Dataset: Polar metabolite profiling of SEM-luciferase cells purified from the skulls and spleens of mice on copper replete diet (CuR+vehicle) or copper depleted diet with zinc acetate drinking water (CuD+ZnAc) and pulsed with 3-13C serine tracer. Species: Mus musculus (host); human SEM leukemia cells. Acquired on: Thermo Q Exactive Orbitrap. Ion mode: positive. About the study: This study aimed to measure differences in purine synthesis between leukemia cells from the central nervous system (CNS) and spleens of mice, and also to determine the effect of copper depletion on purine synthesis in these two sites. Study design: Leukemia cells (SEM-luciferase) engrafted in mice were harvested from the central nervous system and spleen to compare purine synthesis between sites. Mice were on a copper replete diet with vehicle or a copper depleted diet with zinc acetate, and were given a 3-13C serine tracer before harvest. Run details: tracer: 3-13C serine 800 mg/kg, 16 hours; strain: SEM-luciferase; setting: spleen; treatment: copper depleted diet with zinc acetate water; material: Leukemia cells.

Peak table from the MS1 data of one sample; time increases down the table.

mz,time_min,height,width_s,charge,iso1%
452.019,7.57,3.9e5,25,-,-
310.100,7.57,3.2e5,33,-,-
361.071,7.57,3.1e5,17,-,-
175.147,7.57,1.6e5,16,-,-
614.450,7.57,1.4e5,10,-,-
550.028,7.59,5.9e5,24,-,-
411.098,7.59,3.7e5,8,-,-
447.025,7.59,3.4e5,23,-,-
876.043,7.59,2.8e5,14,-,-
79.451,7.61,5.4e5,24,-,-
609.021,7.61,4.6e5,24,-,-
603.030,7.61,4.6e5,21,1,58
78.785,7.61,2.4e5,21,-,-
78.784,7.61,2.3e5,24,-,-
279.062,7.61,2.3e5,26,-,-
313.132,7.61,1.9e5,7,-,-
144.138,7.61,1.9e5,9,-,-
658.032,7.62,5.4e5,23,-,-
79.007,7.62,5.3e5,24,-,-
873.046,7.62,5.0e5,16,-,-
79.227,7.62,4.9e5,26,-,-
79.005,7.62,4.4e5,25,-,-
79.449,7.62,4.4e5,25,-,-
129.018,7.62,4.0e5,22,-,-
723.019,7.62,3.6e5,26,-,-
397.023,7.62,3.5e5,22,-,-
79.673,7.62,2.8e5,24,-,-
298.028,7.62,2.6e5,15,-,-
440.036,7.62,2.5e5,13,-,-
234.036,7.62,2.0e5,23,-,-
95.012,7.62,1.6e5,6,-,-
872.048,7.64,4.8e5,15,-,-
505.018,7.64,4.5e5,21,-,-
656.035,7.64,3.4e5,25,-,-
290.125,7.64,3.3e5,15,-,-
611.019,7.64,2.4e5,14,-,-
141.065,7.66,4.6e5,21,-,-
185.055,7.66,3.8e5,15,-,-
86.060,7.66,3.7e5,28,-,-
230.042,7.66,3.6e5,26,-,-
245.228,7.66,3.1e5,34,-,-
197.044,7.66,2.9e5,31,-,-
581.960,7.66,2.8e5,18,-,-
97.076,7.66,2.0e5,11,-,-
419.529,7.66,1.4e5,9,-,-
114.066,7.68,5.9e5,21,-,-
215.064,7.68,4.8e5,13,-,-
141.018,7.68,3.4e5,22,-,-
132.081,7.68,2.3e5,11,-,-
556.020,7.70,4.6e5,19,-,-
875.043,7.70,4.5e5,19,-,-
445.028,7.70,3.6e5,23,-,-
194.065,7.70,3.6e5,24,-,-
458.097,7.70,2.5e5,8,-,-
297.123,7.70,2.2e5,127,-,-
308.058,7.70,2.0e5,26,-,-
426.101,7.70,1.9e5,52,-,-
150.127,7.70,1.8e5,33,-,-
251.179,7.70,1.7e5,10,-,-
91.713,7.70,1.6e5,19,-,-
296.086,7.72,5.2e5,24,-,-
243.043,7.72,4.8e5,29,-,-
257.995,7.72,4.6e5,13,-,-
289.045,7.72,4.4e5,32,-,-
103.131,7.72,4.3e5,16,-,-
199.059,7.72,3.8e5,11,-,-
114.054,7.72,3.7e5,32,-,-
258.076,7.72,3.2e5,7,-,-
337.036,7.72,3.0e5,18,-,-
181.049,7.72,2.4e5,10,-,-
227.135,7.72,2.4e5,14,-,-
179.063,7.72,2.3e5,89,-,-
167.044,7.72,2.2e5,9,-,-
294.100,7.72,2.0e5,14,-,-
168.065,7.72,2.0e5,151,-,-
157.133,7.72,1.9e5,48,-,-
118.065,7.72,1.8e5,28,-,-
245.188,7.72,1.7e5,24,-,-
400.123,7.72,1.6e5,43,-,-
415.062,7.74,5.8e5,6,-,-
335.023,7.74,3.4e5,13,-,-
124.072,7.74,3.4e5,9,-,-
374.027,7.74,3.1e5,14,-,-
290.259,7.74,2.7e5,126,-,-
735.960,7.74,2.7e5,9,-,-
427.049,7.74,2.5e5,15,-,-
216.084,7.74,2.4e5,17,-,-
114.115,7.74,2.3e5,39,-,-
734.536,7.74,2.2e5,36,-,-
198.185,7.74,2.2e5,54,-,-
368.080,7.74,1.9e5,14,-,-
194.084,7.74,1.8e5,8,-,-
346.983,7.74,1.6e5,7,-,-
240.095,7.74,1.6e5,7,-,-
432.118,7.76,5.7e5,8,-,-
371.023,7.76,5.6e5,24,-,-
129.065,7.76,5.5e5,15,-,-
89.107,7.76,4.1e5,11,-,-
363.016,7.76,3.9e5,8,-,-
117.138,7.76,3.7e5,28,-,-
117.075,7.76,3.0e5,15,-,-
708.454,7.76,3.0e5,37,-,-
202.100,7.76,2.9e5,16,-,-
167.091,7.76,2.5e5,7,-,-
187.069,7.76,2.2e5,21,-,-
229.083,7.76,2.2e5,8,-,-
155.044,7.76,2.2e5,46,-,-
414.101,7.76,2.1e5,15,-,-
221.110,7.76,1.8e5,11,-,-
328.096,7.76,1.8e5,30,-,-
269.099,7.76,1.7e5,10,-,-
810.569,7.76,1.7e5,20,-,-
98.984,7.78,3.2e5,10,-,-
170.117,7.78,2.9e5,114,-,-
316.149,7.78,2.7e5,9,-,-
533.354,7.78,2.3e5,13,-,-
86.096,7.78,2.1e5,22,-,-
71.073,7.78,2.1e5,10,-,-
787.572,7.78,1.9e5,28,-,-
667.100,7.78,1.6e5,9,-,-
117.113,7.80,4.5e5,14,-,-
396.373,7.80,4.0e5,21,-,-
431.359,7.80,3.5e5,21,-,-
98.096,7.80,3.1e5,116,-,-
437.744,7.80,3.1e5,9,-,-
409.055,7.80,3.0e5,21,-,-
518.223,7.80,2.8e5,22,-,-
127.032,7.80,2.6e5,10,-,-
676.031,7.80,2.6e5,8,-,-
150.112,7.80,2.1e5,21,-,-
442.338,7.80,2.0e5,16,-,-
321.116,7.80,1.9e5,9,-,-
103.058,7.80,1.7e5,13,-,-
468.360,7.80,1.4e5,13,-,-
153.090,7.82,3.6e5,14,-,-
723.480,7.82,2.5e5,21,-,-
400.284,7.82,2.3e5,26,-,-
435.194,7.82,2.3e5,20,-,-
429.264,7.82,1.9e5,14,-,-
370.313,7.82,1.5e5,16,-,-
226.119,7.83,3.9e5,15,-,-
457.142,7.83,3.0e5,10,-,-
296.055,7.83,2.8e5,17,-,-
205.189,7.83,2.4e5,119,-,-
438.196,7.83,2.2e5,21,-,-
144.157,7.83,1.8e5,34,-,-
75.055,7.85,3.8e5,28,-,-
666.098,7.85,3.7e5,14,-,-
350.310,7.85,1.9e5,24,-,-
145.169,7.87,4.0e5,30,-,-
194.117,7.87,3.9e5,117,-,-
302.232,7.87,3.2e5,15,-,-
345.040,7.87,2.8e5,13,-,-
176.139,7.87,2.6e5,15,-,-
708.482,7.87,2.4e5,18,-,-
87.091,7.87,1.6e5,18,-,-
424.341,7.87,1.2e5,12,-,-
283.181,7.87,1.2e5,7,-,-
124.039,7.87,1.1e5,9,-,-
96.080,7.87,9.9e4,12,-,-
410.352,7.89,5.6e5,20,1,30
428.360,7.89,4.9e5,21,1,29
582.955,7.89,3.7e5,21,1,31
252.072,7.89,3.1e5,17,-,-
152.047,7.89,2.5e5,21,-,-
844.407,7.89,2.1e5,15,-,-
174.127,7.89,1.4e5,13,-,-
386.143,7.89,1.1e5,12,-,-
256.221,7.89,1.1e5,7,-,-
445.357,7.91,5.7e5,21,-,-
461.332,7.91,2.1e5,18,-,-
333.091,7.91,1.5e5,32,-,-
514.088,7.91,1.4e5,10,-,-
519.227,7.91,1.4e5,8,-,-
160.096,7.91,1.2e5,16,-,-
200.127,7.91,1.0e5,16,-,-
186.196,7.93,4.2e5,32,-,-
388.234,7.93,2.2e5,20,-,-
250.106,7.93,1.6e5,37,-,-
144.138,7.93,1.5e5,21,-,-
255.002,7.93,1.3e5,10,-,-
449.311,7.93,1.3e5,9,-,-
280.153,7.93,1.2e5,17,-,-
282.123,7.93,1.2e5,14,-,-
131.085,7.93,1.2e5,9,-,-
174.997,7.95,1.3e5,15,-,-
845.411,7.95,1.2e5,10,-,-
146.092,7.97,2.0e5,12,-,-
123.040,7.97,1.7e5,12,-,-
156.138,7.97,1.6e5,17,-,-
489.332,7.97,1.2e5,9,-,-
401.048,7.97,1.2e5,15,-,-
286.239,7.99,4.7e5,21,-,-
236.993,7.99,1.6e5,14,-,-
658.476,7.99,1.1e5,12,-,-
370.033,8.01,4.8e5,8,-,-
314.084,8.01,2.9e5,7,-,-
154.100,8.01,2.6e5,14,-,-
463.063,8.01,2.2e5,18,-,-
396.177,8.01,2.0e5,17,-,-
